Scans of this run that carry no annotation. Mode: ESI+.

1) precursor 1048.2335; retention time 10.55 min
strong (>30%): 1048.2327
medium (5-30%): 1045.2552 1045.7551 1046.2550 1046.7085
weak (<5%): 621.4189 795.5395 911.6268 1044.2285 1044.7307

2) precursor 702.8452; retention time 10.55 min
strong (>30%): 117.0884 365.1338 409.2676 438.2869 447.2973 467.3097 496.3317 621.4157 679.4568 699.4837

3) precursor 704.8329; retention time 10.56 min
strong (>30%): 117.0906 267.1754 305.8735 365.1344 467.3087 505.3354 679.4620 704.8336
medium (5-30%): 325.2206 438.2871

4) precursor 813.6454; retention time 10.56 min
strong (>30%): 813.6432
medium (5-30%): 283.2596
weak (<5%): 115.0766 258.1620 284.2647 706.4756 809.6938 810.6128 811.5689 811.6168

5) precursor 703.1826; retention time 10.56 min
strong (>30%): 267.1776 365.1355 389.2528 409.2677 438.2852 447.2965 496.3325 505.3355 621.4147 679.4606

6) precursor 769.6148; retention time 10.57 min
strong (>30%): 769.6154
medium (5-30%): 283.2669
weak (<5%): 284.2611 699.9797 706.1407 706.4780 765.6003 766.5114 766.5980 767.5956

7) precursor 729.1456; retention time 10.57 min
strong (>30%): 685.4365 686.4402 706.1549 706.4848 706.8204 707.1503 725.5949 726.5965 727.4748
medium (5-30%): 725.8354

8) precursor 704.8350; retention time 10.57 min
strong (>30%): 117.0908 365.1365 704.8363
medium (5-30%): 99.0814 267.1759 325.2201 447.2930 496.3330 563.3778 679.4644

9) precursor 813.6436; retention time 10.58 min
strong (>30%): 813.6447
medium (5-30%): 283.2628
weak (<5%): 87.0438 284.2640 285.2658 706.5045 809.5787 809.6256 809.6857 811.6385

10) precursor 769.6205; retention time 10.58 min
strong (>30%): 769.6187
weak (<5%): 283.2639 284.2789 365.1360 706.1530 706.4813 765.6655 766.5233 767.5429 767.6497

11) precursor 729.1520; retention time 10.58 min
strong (>30%): 685.4380 686.4405 706.1505 706.4896 706.8194 725.5934 726.5983
medium (5-30%): 707.1563 727.4778 727.5905

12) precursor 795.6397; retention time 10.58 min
strong (>30%): 793.4958 795.6368
medium (5-30%): 117.0889 157.1221 383.2645 438.2884 467.8196 496.3331 525.3493 679.4598

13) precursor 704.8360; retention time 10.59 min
strong (>30%): 117.0915 175.1324 186.1266 305.8749 365.1367 447.2950 621.4188 679.4645 704.8348
medium (5-30%): 233.1761

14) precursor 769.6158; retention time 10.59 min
strong (>30%): 769.6198
medium (5-30%): 101.0707
weak (<5%): 283.2621 706.1417 706.4885 706.8152 765.6625 766.6588 767.2401 767.5937

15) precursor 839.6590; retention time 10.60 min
strong (>30%): 839.6647
medium (5-30%): 837.5822
weak (<5%): 101.0726 337.1042 706.1484 706.4909 825.9027 835.6364 836.5484 836.5937

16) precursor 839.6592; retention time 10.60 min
strong (>30%): 839.6605
medium (5-30%): 309.2790
weak (<5%): 99.0792 310.2794 706.1608 835.7103 836.5695 836.6456 837.5892 837.6407

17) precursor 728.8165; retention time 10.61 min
strong (>30%): 685.4366 686.4359 706.1571 706.4880 706.8197 707.1572 725.4966 725.5941 726.5970
medium (5-30%): 725.8384

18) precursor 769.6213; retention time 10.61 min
strong (>30%): 769.6190
medium (5-30%): 767.5834
weak (<5%): 283.2677 487.3263 513.3615 706.4993 706.8053 765.6210 766.6141 767.5222

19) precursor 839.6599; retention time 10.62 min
strong (>30%): 839.6565
medium (5-30%): 309.2773 837.6109 837.6523
weak (<5%): 553.3436 706.4913 820.5590 835.5511 836.5245 837.5293

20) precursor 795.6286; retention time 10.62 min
strong (>30%): 795.6345
medium (5-30%): 115.0746 117.0896 380.2465 438.2884 467.3137 496.3357 505.3396 679.4579 793.4949

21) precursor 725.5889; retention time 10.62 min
strong (>30%): 685.4379 706.1528 706.4819 706.8175 725.5863
medium (5-30%): 87.0446 686.4379 707.1638 707.4877 723.5156

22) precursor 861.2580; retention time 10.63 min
strong (>30%): 857.6692 861.2668
medium (5-30%): 496.3324 802.8904 803.2207 853.5977 858.6713 859.2894 859.6183
weak (<5%): 803.5553

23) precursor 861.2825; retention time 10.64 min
strong (>30%): 802.8846 803.2149 803.8788 857.6705 858.6709 859.2872 859.6220
medium (5-30%): 175.1307 795.5606 803.5657

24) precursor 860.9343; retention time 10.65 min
strong (>30%): 860.9323
medium (5-30%): 99.0803 612.4165 802.8967 803.2220 803.5552 803.8962 857.6677 858.6791 859.2833

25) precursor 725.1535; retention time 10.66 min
strong (>30%): 685.4377 706.1516 706.4892 725.1548
medium (5-30%): 283.2645 686.4465 706.8279 707.1531 723.1581 723.5070

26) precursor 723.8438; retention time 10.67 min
strong (>30%): 87.0430 283.2651 685.4392 686.4387 706.1472 706.4890 706.8201 721.5114
medium (5-30%): 720.6229 723.8494

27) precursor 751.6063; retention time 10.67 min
strong (>30%): 751.6068
medium (5-30%): 706.1481 706.4835 706.8237 748.4952 748.5995 749.5104 749.5704 749.6092 749.8354

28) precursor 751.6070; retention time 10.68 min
strong (>30%): 751.6090
medium (5-30%): 706.1573 748.5232 748.8551 749.5026 749.5922 749.8355
weak (<5%): 725.1596 725.4984 749.0092

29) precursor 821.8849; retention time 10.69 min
strong (>30%): 821.8921
medium (5-30%): 87.0431 706.8109 802.8832 803.2141 803.5685 819.5896 819.6491 819.9012 820.2475

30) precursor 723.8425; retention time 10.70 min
strong (>30%): 87.0440 283.2639 685.4354 686.4347 706.1459 706.4971 720.6276 723.8356
medium (5-30%): 706.8184 721.5743

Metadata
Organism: Homo sapiens
Mass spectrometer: maXis
Material: feces
Data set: Danone fermentation study
